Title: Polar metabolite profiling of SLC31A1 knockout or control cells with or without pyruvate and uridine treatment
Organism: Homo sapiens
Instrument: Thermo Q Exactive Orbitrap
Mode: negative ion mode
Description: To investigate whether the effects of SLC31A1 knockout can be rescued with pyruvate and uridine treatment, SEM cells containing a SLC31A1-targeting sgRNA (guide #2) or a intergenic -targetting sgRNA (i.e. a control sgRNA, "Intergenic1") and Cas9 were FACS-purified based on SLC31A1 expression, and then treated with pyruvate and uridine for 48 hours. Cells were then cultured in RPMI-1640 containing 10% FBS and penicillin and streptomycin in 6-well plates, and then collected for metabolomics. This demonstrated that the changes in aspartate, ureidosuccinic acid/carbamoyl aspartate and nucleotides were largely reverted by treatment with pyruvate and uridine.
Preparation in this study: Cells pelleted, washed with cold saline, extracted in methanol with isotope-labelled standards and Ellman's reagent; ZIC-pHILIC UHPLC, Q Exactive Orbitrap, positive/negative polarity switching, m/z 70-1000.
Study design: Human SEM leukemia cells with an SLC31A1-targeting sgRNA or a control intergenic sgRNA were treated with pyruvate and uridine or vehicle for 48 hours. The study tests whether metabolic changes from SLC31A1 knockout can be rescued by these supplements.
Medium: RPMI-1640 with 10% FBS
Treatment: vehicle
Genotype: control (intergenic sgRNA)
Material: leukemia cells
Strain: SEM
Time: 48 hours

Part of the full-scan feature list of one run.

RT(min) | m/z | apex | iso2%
8.52 | 200.998 | 1.9e5 | -
8.52 | 145.051 | 1.7e5 | -
8.52 | 183.007 | 1.2e5 | -
8.52 | 133.041 | 1.1e5 | -
8.52 | 177.004 | 9.1e4 | -
8.52 | 294.084 | 7.7e4 | -
8.54 | 333.046 | 2.9e5 | -
8.55 | 291.072 | 8.3e5 | -
8.55 | 165.034 | 8.1e5 | -
8.55 | 357.068 | 5.7e5 | -
8.55 | 88.988 | 3.8e5 | -
8.55 | 164.982 | 3.2e5 | -
8.55 | 221.030 | 1.7e5 | -
8.55 | 207.051 | 1.5e5 | -
8.55 | 161.036 | 1.5e5 | -
8.55 | 379.051 | 1.3e5 | -
8.55 | 297.048 | 8.9e4 | -
8.55 | 519.102 | 8.3e4 | -
8.55 | 279.037 | 8.0e4 | -
8.55 | 384.050 | 7.7e4 | -
8.55 | 351.074 | 7.3e4 | -
8.57 | 154.062 | 7.4e5 | -
8.57 | 163.074 | 6.5e5 | -
8.57 | 439.149 | 4.9e5 | -
8.57 | 439.091 | 3.2e5 | -
8.57 | 269.014 | 1.9e5 | -
8.57 | 144.031 | 1.4e5 | -
8.57 | 319.079 | 1.3e5 | -
8.57 | 229.083 | 1.3e5 | -
8.57 | 383.986 | 1.2e5 | -
8.57 | 448.123 | 1.2e5 | -
8.57 | 169.062 | 1.2e5 | -
8.57 | 418.069 | 1.1e5 | -
8.57 | 267.061 | 1.1e5 | -
8.57 | 380.091 | 1.0e5 | -
8.57 | 100.012 | 9.2e4 | -
8.57 | 428.096 | 8.9e4 | -
8.57 | 173.046 | 8.7e4 | -
8.57 | 390.037 | 7.1e4 | -
8.59 | 257.982 | 1.1e6 | -
8.60 | 71.014 | 9.8e5 | -
8.60 | 383.047 | 3.1e5 | -
8.60 | 381.085 | 2.5e5 | -
8.60 | 422.144 | 2.0e5 | -
8.60 | 229.036 | 1.8e5 | -
8.60 | 153.990 | 1.3e5 | -
8.60 | 96.009 | 1.1e5 | -
8.60 | 294.070 | 1.1e5 | -
8.60 | 151.994 | 1.0e5 | -
8.60 | 438.094 | 1.0e5 | -
8.60 | 462.078 | 9.8e4 | -
8.60 | 227.202 | 8.2e4 | -
8.60 | 112.004 | 8.1e4 | -
8.60 | 241.036 | 7.6e4 | -
8.60 | 402.118 | 7.1e4 | -
8.62 | 318.097 | 8.7e5 | -
8.62 | 256.096 | 3.8e5 | -
8.62 | 197.022 | 3.1e5 | -
8.62 | 148.033 | 1.8e5 | -
8.62 | 109.041 | 1.7e5 | -
8.62 | 102.028 | 1.1e5 | -
8.62 | 246.062 | 9.1e4 | -
8.62 | 226.049 | 9.0e4 | -
8.62 | 451.092 | 7.7e4 | -
8.64 | 437.081 | 7.3e4 | -
8.65 | 364.057 | 5.9e5 | -
8.65 | 106.996 | 5.7e5 | -
8.65 | 664.120 | 5.2e5 | 5
8.65 | 242.080 | 4.7e5 | -
8.65 | 363.057 | 4.4e5 | -
8.65 | 223.046 | 4.3e5 | -
8.65 | 419.064 | 4.1e5 | -
8.65 | 266.060 | 3.8e5 | -
8.65 | 383.065 | 3.8e5 | -
8.65 | 263.041 | 3.3e5 | -
8.65 | 292.073 | 3.2e5 | -
8.65 | 126.020 | 1.7e5 | -
8.65 | 408.060 | 1.5e5 | -
8.65 | 166.054 | 1.4e5 | -
8.65 | 479.086 | 1.3e5 | -
8.65 | 379.070 | 1.2e5 | -
8.65 | 513.089 | 1.2e5 | -
8.65 | 495.079 | 1.1e5 | -
8.65 | 469.102 | 9.8e4 | -
8.65 | 248.050 | 9.1e4 | -
8.65 | 377.053 | 8.1e4 | -
8.67 | 319.048 | 7.0e5 | -
8.67 | 342.077 | 3.0e5 | -
8.67 | 461.075 | 5.7e5 | -
8.67 | 102.020 | 5.1e5 | -
8.67 | 76.970 | 4.0e5 | -
8.67 | 218.031 | 3.5e5 | -
8.67 | 110.025 | 3.0e5 | -
8.67 | 86.000 | 2.7e5 | -
8.67 | 93.035 | 2.2e5 | -
8.67 | 92.048 | 1.8e5 | -
8.67 | 318.052 | 1.8e5 | -
8.67 | 170.009 | 1.6e5 | -
8.67 | 331.049 | 1.6e5 | -
8.67 | 130.999 | 1.6e5 | -
8.67 | 250.029 | 1.3e5 | -
8.67 | 251.077 | 1.1e5 | -
8.67 | 393.068 | 1.0e5 | -
8.67 | 241.218 | 9.7e4 | -
8.67 | 251.041 | 9.0e4 | -
8.67 | 112.012 | 8.6e4 | -
8.67 | 247.094 | 8.4e4 | -
8.67 | 428.029 | 7.6e4 | -
8.67 | 454.057 | 7.5e4 | -
8.69 | 429.049 | 2.4e5 | -
8.70 | 348.063 | 1.5e6 | -
8.70 | 353.993 | 9.7e5 | -
8.70 | 432.128 | 8.9e5 | -
8.70 | 347.043 | 8.0e5 | -
8.70 | 365.037 | 7.4e5 | -
8.70 | 343.043 | 5.1e5 | -
8.70 | 421.062 | 4.7e5 | -
8.70 | 373.078 | 4.0e5 | -
8.70 | 449.075 | 4.0e5 | -
8.70 | 369.057 | 3.9e5 | -
8.70 | 489.069 | 3.8e5 | -
8.70 | 122.025 | 3.3e5 | -
8.70 | 405.068 | 2.8e5 | -
8.70 | 95.980 | 2.5e5 | -
8.70 | 619.100 | 2.4e5 | -
8.70 | 96.977 | 2.4e5 | -
8.70 | 361.022 | 2.4e5 | -
8.70 | 488.074 | 2.0e5 | -
8.70 | 137.024 | 2.0e5 | -
8.70 | 382.064 | 1.8e5 | -
8.70 | 523.074 | 1.8e5 | -
8.70 | 391.053 | 1.7e5 | -
8.70 | 263.002 | 1.7e5 | -
8.70 | 448.079 | 1.6e5 | -
8.70 | 232.984 | 1.6e5 | -
8.70 | 278.999 | 1.5e5 | -
8.70 | 413.094 | 1.4e5 | -
8.70 | 321.015 | 1.4e5 | -
8.70 | 390.049 | 1.4e5 | -
8.70 | 407.064 | 1.2e5 | -
8.70 | 387.059 | 1.1e5 | -
8.70 | 319.067 | 1.1e5 | -
8.72 | 174.999 | 8.2e5 | -
8.72 | 608.161 | 7.2e5 | -
8.72 | 271.004 | 3.7e5 | -
8.72 | 262.066 | 3.0e5 | -
8.72 | 369.004 | 2.7e5 | -
8.72 | 460.079 | 2.1e5 | -
8.72 | 463.110 | 2.0e5 | -
8.72 | 343.078 | 1.9e5 | -
8.74 | 381.109 | 1.5e5 | -
8.74 | 557.144 | 1.2e5 | -
8.74 | 126.003 | 6.6e5 | -
8.74 | 334.077 | 4.6e5 | -
8.74 | 317.052 | 2.3e5 | -
8.74 | 397.100 | 1.9e5 | -
8.74 | 371.084 | 1.8e5 | -
8.74 | 458.039 | 1.7e5 | -
8.77 | 229.977 | 6.1e5 | -
8.77 | 389.013 | 5.3e5 | -
8.77 | 322.022 | 5.1e5 | -
8.77 | 253.057 | 3.2e5 | -
8.77 | 72.993 | 3.0e5 | -
8.77 | 350.050 | 2.8e5 | -
8.77 | 433.132 | 2.6e5 | -
8.77 | 321.082 | 2.4e5 | -
8.79 | 377.074 | 3.0e5 | -
8.79 | 393.014 | 2.8e5 | -
8.81 | 456.087 | 2.9e5 | -
8.82 | 121.030 | 6.0e5 | -
8.82 | 264.072 | 5.8e5 | -
8.84 | 351.022 | 1.5e5 | -
8.84 | 347.060 | 8.5e5 | -
8.84 | 155.000 | 6.7e5 | -
8.84 | 471.071 | 6.0e5 | 6
8.84 | 73.029 | 5.8e5 | -
8.84 | 311.062 | 3.3e5 | -
8.84 | 274.057 | 3.1e5 | -
8.84 | 467.107 | 2.6e5 | -
8.84 | 363.037 | 2.5e5 | -
8.86 | 351.103 | 1.4e5 | -
8.86 | 535.075 | 1.3e5 | -
8.86 | 354.065 | 9.0e4 | -
8.87 | 157.014 | 9.6e5 | -
8.87 | 332.076 | 6.3e5 | -
8.87 | 440.105 | 5.0e5 | -
8.87 | 231.063 | 3.1e5 | -
8.89 | 693.124 | 1.7e5 | -
8.89 | 117.008 | 4.1e5 | -
8.89 | 230.067 | 4.1e5 | -
8.89 | 366.069 | 3.2e5 | -
8.89 | 350.063 | 3.1e5 | -
8.89 | 361.022 | 2.5e5 | -
8.89 | 349.042 | 2.4e5 | -
8.89 | 481.081 | 2.1e5 | -
8.92 | 174.779 | 8.0e5 | -
8.92 | 175.315 | 7.5e5 | -
8.92 | 272.089 | 7.3e5 | -
8.92 | 176.090 | 6.2e5 | -
8.92 | 166.044 | 6.0e5 | -
